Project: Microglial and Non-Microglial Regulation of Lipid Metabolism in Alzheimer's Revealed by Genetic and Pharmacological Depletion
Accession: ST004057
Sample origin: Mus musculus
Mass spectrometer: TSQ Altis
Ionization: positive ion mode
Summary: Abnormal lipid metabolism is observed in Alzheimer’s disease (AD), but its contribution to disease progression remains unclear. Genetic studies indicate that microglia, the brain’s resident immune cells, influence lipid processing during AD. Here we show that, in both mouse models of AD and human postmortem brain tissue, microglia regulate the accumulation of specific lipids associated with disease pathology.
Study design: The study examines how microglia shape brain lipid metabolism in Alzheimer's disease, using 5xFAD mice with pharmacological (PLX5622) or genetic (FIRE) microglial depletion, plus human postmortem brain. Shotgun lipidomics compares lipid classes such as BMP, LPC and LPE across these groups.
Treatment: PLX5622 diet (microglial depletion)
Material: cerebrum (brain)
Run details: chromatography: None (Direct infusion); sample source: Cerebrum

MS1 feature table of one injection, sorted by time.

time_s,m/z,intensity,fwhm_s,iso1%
596,593.3,5.1e5,222,-
596,580.4,3.3e5,205,-
596,381.2,3.0e5,60,-
596,910.9,2.5e5,142,-
597,366.2,6.6e5,60,-
597,355.2,4.8e5,60,-
597,391.2,4.5e5,60,-
597,603.2,3.2e5,155,-
597,394.2,2.9e5,60,-
597,471.2,2.7e5,60,-
597,957.7,2.6e5,138,-
599,350.2,4.5e6,60,-
599,363.2,4.1e6,60,-
599,377.2,3.4e6,60,21
599,397.2,8.5e5,60,-
599,361.1,4.4e5,60,-
599,376.2,4.0e5,60,-
599,459.2,4.0e5,60,-
599,432.2,3.7e5,60,-
599,389.1,3.6e5,60,-
599,641.4,3.3e5,178,-
599,868.1,3.2e5,135,-
599,625.4,3.0e5,181,-
599,703.6,2.7e5,140,-
599,385.1,2.7e5,60,-
600,733.3,4.2e5,135,-
600,895.4,3.3e5,183,-
600,718.4,3.2e5,156,-
600,569.3,3.2e5,152,-
600,720.1,2.8e5,126,-
600,969.7,2.8e5,134,-
600,939.9,2.7e5,162,-
600,663.4,2.6e5,130,-
600,352.2,2.6e5,60,-
601,828.4,6.4e5,142,-
601,744.9,4.5e5,126,-
601,901.6,2.9e5,170,-
601,997.6,2.6e5,149,90
601,602.4,2.6e5,172,-
722,598.8,3.7e5,127,-
723,563.3,3.4e5,185,-
723,924.6,2.8e5,167,-
724,564.9,3.1e5,126,-
725,579.5,4.6e5,6,-
725,911.4,3.0e5,143,-
725,885.9,2.7e5,8,-
726,687.3,4.4e5,177,-
726,875.5,2.9e5,176,-
726,961.6,2.6e5,136,-
727,726.8,2.8e5,9,-
727,641.2,2.8e5,41,-
727,887.0,2.7e5,131,-
727,939.0,2.6e5,136,-
728,881.8,3.2e5,141,-
728,977.8,2.6e5,12,-
729,746.6,1.4e6,152,-
729,940.6,2.9e5,17,-
729,952.7,2.6e5,11,-
730,559.7,2.5e5,9,-
731,730.3,5.8e5,7,-
731,867.6,3.0e5,20,-
731,690.0,2.9e5,149,-
731,966.1,2.8e5,9,-
731,627.5,2.8e5,144,-
731,958.6,2.5e5,147,-
732,686.6,3.1e5,161,-
733,601.0,3.2e5,7,-
733,543.2,2.9e5,211,-
733,560.5,2.7e5,9,-
733,946.3,2.6e5,18,-
734,825.0,4.1e5,13,-
735,653.8,3.4e5,11,-
735,913.2,3.2e5,27,-
735,957.3,2.9e5,14,-
735,704.0,2.8e5,10,-
736,621.2,3.7e5,6,-
736,920.5,3.1e5,185,-
736,563.0,2.9e5,15,-
736,872.9,2.7e5,149,-
736,921.9,2.7e5,148,-
737,979.5,2.6e5,23,-
738,532.0,4.5e5,15,-
738,888.8,3.4e5,12,-
738,871.9,2.8e5,10,-
738,677.7,2.8e5,152,-
739,730.6,7.7e5,163,-
739,899.8,4.5e5,5,-
739,937.0,2.8e5,22,-
739,648.6,2.5e5,26,-
740,651.2,3.5e5,18,-
740,649.4,2.9e5,179,-
740,952.4,2.8e5,29,-
741,633.3,3.3e5,6,-
741,635.1,3.0e5,161,-
741,916.3,2.6e5,7,-
742,869.9,3.0e5,11,-
742,942.7,2.8e5,41,-
742,661.1,2.8e5,18,-
742,657.5,2.8e5,20,-
743,541.1,3.1e5,190,-
743,617.1,3.0e5,8,-
743,568.9,2.7e5,12,-
744,748.8,9.1e5,9,-
744,703.3,2.9e5,178,-
744,639.7,2.6e5,6,-
744,987.0,2.6e5,7,97
745,905.6,3.0e5,171,-
745,947.9,2.8e5,23,-
746,730.3,6.8e5,10,-
746,727.9,2.7e5,19,-
747,864.3,4.2e5,11,-
747,729.3,3.6e5,25,-
747,896.9,3.3e5,12,-
747,953.7,2.6e5,16,-
747,956.6,2.6e5,29,91
747,923.6,2.6e5,33,-
747,952.7,2.6e5,24,-
748,712.0,3.5e5,19,-
748,619.5,2.7e5,23,-
749,858.4,3.7e5,10,-
750,688.0,3.7e5,31,-
750,887.6,2.7e5,156,-
750,962.2,2.6e5,36,-
751,865.3,3.0e5,13,-
751,962.6,2.8e5,211,-
751,577.4,2.6e5,32,-
752,717.9,3.6e5,11,-
752,866.2,3.6e5,21,79
752,912.7,3.2e5,221,-
752,894.9,3.2e5,16,-
752,893.8,2.8e5,18,-
752,881.2,2.7e5,14,-
752,954.0,2.6e5,7,-
753,751.5,7.3e5,221,-
754,930.4,3.2e5,161,-
754,688.4,3.0e5,5,-
754,961.6,2.6e5,28,-
754,986.9,2.6e5,19,-
755,574.8,3.1e5,21,-
755,857.2,3.0e5,10,-
755,938.6,2.9e5,173,-
756,914.0,5.1e5,27,45
756,601.3,4.9e5,190,-
756,930.7,3.1e5,31,-
756,983.6,2.6e5,179,-
756,951.1,2.6e5,15,-
757,728.6,3.8e5,188,-
757,705.7,3.3e5,8,-
757,925.6,2.9e5,11,-
757,950.5,2.7e5,169,-
757,901.1,2.6e5,8,-
758,724.9,7.1e5,8,-
758,716.7,3.9e5,29,-
758,974.3,2.9e5,45,-
758,596.9,2.6e5,9,-
758,992.7,2.6e5,20,-
759,853.8,3.3e5,7,-
759,979.9,2.6e5,5,-
760,532.4,4.1e5,15,-
760,688.9,3.6e5,18,-
760,545.4,3.3e5,17,-
760,887.4,3.0e5,9,-
760,609.3,3.0e5,184,-
760,954.0,2.6e5,4,-
760,977.5,2.5e5,9,-
761,603.2,3.3e5,22,-
761,951.9,2.7e5,11,-
761,659.6,2.6e5,30,-
761,988.7,2.6e5,18,-
762,645.4,3.8e5,24,-
762,667.1,3.1e5,13,-
762,912.3,3.1e5,28,-
762,906.8,3.0e5,35,-
762,884.2,2.9e5,12,-
763,882.4,3.3e5,6,-
763,934.4,2.7e5,20,-
763,931.7,2.6e5,38,-
764,651.8,4.0e5,15,-
765,633.6,3.1e5,8,-
765,902.4,2.9e5,21,-
766,824.2,5.1e5,10,-
766,920.8,3.1e5,32,-
766,865.2,2.9e5,8,-
767,890.4,3.3e5,26,-
767,677.8,2.9e5,10,-
767,657.7,2.6e5,16,-
768,710.8,8.2e5,17,-
768,826.7,5.6e5,36,-
768,913.4,4.2e5,9,-
768,934.0,2.7e5,9,-
769,748.9,6.6e5,12,-
770,688.5,3.4e5,10,-
770,591.2,2.9e5,20,-
771,947.1,2.8e5,13,-
771,973.6,2.6e5,34,-
772,569.0,2.9e5,7,-
775,717.9,3.3e5,10,-
775,661.7,2.5e5,6,-
776,597.5,3.2e5,9,-
776,649.2,2.8e5,20,-
